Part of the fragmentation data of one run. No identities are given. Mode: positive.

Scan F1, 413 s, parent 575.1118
    137.0204   11
    211.0523   10
    223.0623   100
    224.0654   15
    225.0437   41
    226.0441   21
    240.1035   10
    285.0039   11
    299.0579   29
    383.2845   9
    452.0451   11
    459.4890   9
    551.5224   9
    556.4905   9

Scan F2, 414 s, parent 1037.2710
    221.0845   13
    225.0431   15
    239.0944   44
    295.0991   13
    299.0605   29
    300.0625   14
    355.0696   100
    356.0690   32
    359.0307   25
    369.1242   12
    429.0905   42
    503.1050   34
    504.1054   18
    505.1077   18

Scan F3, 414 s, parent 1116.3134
    299.0611   39
    300.0629   22
    355.0702   100
    356.0713   40
    357.0690   28
    359.0294   27
    371.1023   66
    372.1015   27
    373.0966   27
    429.0903   51
    430.0872   29
    445.1189   44
    446.1236   28
    503.1084   26

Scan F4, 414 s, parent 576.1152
    149.0564   5
    207.0312   7
    223.0633   100
    224.0636   26
    225.0411   32
    227.0266   7
    297.0821   7
    299.0586   7
    311.3126   5
    355.0695   8
    372.9684   5
    445.0146   5
    461.9274   5
    466.9273   7

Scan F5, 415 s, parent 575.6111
    222.8733   7
    223.0616   100
    224.0604   34
    224.9928   16
    225.0425   44
    227.0536   10
    241.1122   10
    263.0015   7
    299.0606   16
    326.9992   7
    363.8858   7
    373.1066   7
    489.3419   6
    555.8393   7

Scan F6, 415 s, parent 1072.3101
    297.0826   13
    299.0615   26
    355.0710   41
    356.0673   14
    357.0699   17
    359.0331   30
    371.1027   100
    372.1037   25
    429.0916   20
    431.0921   15
    445.1237   30
    446.1220   13
    447.1218   13
    503.1032   13

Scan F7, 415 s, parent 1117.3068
    299.0615   29
    355.0721   67
    356.0715   30
    357.0667   25
    371.1021   100
    372.1002   36
    373.0936   20
    429.0888   67
    430.0906   21
    445.1206   55
    446.1205   29
    503.1085   30
    1038.2622   25
    1039.2714   20

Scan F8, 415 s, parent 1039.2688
    221.0804   16
    239.0929   44
    295.1050   17
    299.0606   60
    300.0638   15
    355.0717   100
    356.0701   37
    357.0664   16
    359.0286   38
    373.0820   17
    429.0894   58
    430.0874   17
    503.1059   32
    504.1094   16

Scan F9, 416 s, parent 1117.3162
    299.0609   31
    355.0695   100
    356.0687   28
    359.0291   29
    371.1025   100
    372.1046   46
    373.1013   22
    429.0906   59
    430.0874   23
    445.1208   55
    446.1222   29
    447.1221   18
    503.1100   40
    1038.2706   26

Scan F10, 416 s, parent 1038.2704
    225.0434   15
    239.0924   65
    299.0608   56
    300.0615   22
    355.0716   100
    356.0716   42
    357.0671   30
    359.0289   23
    429.0875   58
    430.0922   28
    431.0877   19
    503.1058   23
    504.1069   20
    505.1073   19

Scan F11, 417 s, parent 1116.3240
    239.0936   17
    285.0113   20
    299.0621   31
    355.0703   100
    356.0695   34
    357.0685   29
    359.0299   19
    371.1024   98
    372.1027   22
    429.0890   55
    430.0911   19
    445.1192   41
    446.1218   19
    503.1085   35

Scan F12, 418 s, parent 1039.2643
    225.0437   14
    239.0955   34
    299.0628   52
    300.0582   18
    355.0701   100
    356.0715   33
    357.0678   20
    359.0334   17
    373.0787   14
    429.0917   43
    430.0881   22
    503.1102   30
    504.1115   15
    505.1083   20

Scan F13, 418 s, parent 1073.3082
    266.9949   22
    285.0115   39
    299.0594   43
    355.0708   100
    356.0710   55
    359.0305   25
    361.0269   24
    371.1007   85
    372.0993   35
    429.0888   81
    430.0892   33
    445.1239   87
    446.1205   33
    447.1238   29

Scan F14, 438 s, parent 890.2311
    225.0420   15
    226.0441   13
    239.0932   24
    240.0963   16
    299.0648   39
    355.0663   56
    356.0647   17
    359.0294   42
    418.9993   15
    429.0890   100
    430.0931   48
    431.0904   24
    432.0829   13
    503.1121   14

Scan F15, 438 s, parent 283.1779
    148.9579   10
    192.8710   12
    215.8892   15
    220.8656   18
    233.9008   38
    238.8801   17
    243.8820   30
    249.8614   12
    251.9104   20
    256.8831   22
    259.8975   12
    261.8951   100
    277.9070   13
    279.9046   62

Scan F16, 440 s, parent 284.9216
    115.9600   16
    116.9684   21
    148.9634   15
    210.8821   17
    228.8941   41
    230.8741   13
    233.8985   47
    235.8939   18
    240.8743   13
    251.9093   17
    261.8938   100
    263.8891   38
    279.9051   52
    281.9032   16

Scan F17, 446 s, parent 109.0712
    76.9291   3
    97.0051   3
    106.0120   4
    109.0722   100

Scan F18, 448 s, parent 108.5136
    78.9927   79
    87.0002   90
    92.9432   59
    96.0025   79
    97.0029   96
    107.0077   100

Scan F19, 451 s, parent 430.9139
    90.9702   21
    158.9619   23
    213.0344   10
    226.9507   100
    276.1642   6
    370.2550   6

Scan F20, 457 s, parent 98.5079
    86.9995   81
    87.0826   5
    88.0021   7
    88.0326   5
    90.9442   12
    95.0044   6
    96.0052   100
    97.0018   11

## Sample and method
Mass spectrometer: maXis
Run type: blank
Data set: DrugMetabolism
